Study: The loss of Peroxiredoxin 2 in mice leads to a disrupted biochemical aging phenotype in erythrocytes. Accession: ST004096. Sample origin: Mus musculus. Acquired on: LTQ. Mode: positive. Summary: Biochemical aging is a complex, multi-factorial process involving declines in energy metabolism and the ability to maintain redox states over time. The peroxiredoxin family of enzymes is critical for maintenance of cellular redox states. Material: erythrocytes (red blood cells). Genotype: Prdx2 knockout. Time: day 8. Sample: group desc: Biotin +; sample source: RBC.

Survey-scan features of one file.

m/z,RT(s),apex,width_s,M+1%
394.4,8,2.7e4,6,-
394.4,20,2.9e4,4,-
411.2,20,1.2e4,4,-
411.2,29,1.3e4,12,33
164.9,32,7.9e4,4,-
179.0,32,3.0e4,5,-
138.1,32,2.7e4,4,-
222.0,32,1.3e4,4,-
138.9,32,6.9e4,4,-
235.1,32,1.8e4,4,-
149.0,33,6.1e4,4,-
234.1,33,4.8e4,4,-
163.0,33,3.2e4,4,-
120.2,33,2.0e4,4,-
132.3,33,1.5e4,4,-
216.2,33,1.4e4,6,-
150.2,33,4.8e4,4,-
394.4,34,2.8e4,2,-
299.1,34,1.2e4,6,-
239.1,35,2.0e4,4,-
424.8,35,1.1e4,2,-
417.3,35,5.0e4,5,-
173.1,35,3.9e4,14,-
157.1,35,3.2e4,7,-
273.1,35,1.6e4,2,-
289.0,35,1.4e4,2,-
372.8,35,1.4e4,2,-
356.8,35,1.3e4,2,-
440.8,35,1.1e4,2,-
298.2,36,4.9e4,6,-
255.1,36,2.0e4,7,-
294.2,36,1.5e4,3,-
345.9,36,1.1e4,4,-
140.1,36,1.1e4,10,-
362.8,36,3.7e4,3,11
145.1,36,2.6e4,10,-
668.6,36,1.9e4,5,-
446.7,36,8.2e4,4,-
514.7,36,6.0e4,4,-
154.0,36,2.2e4,5,-
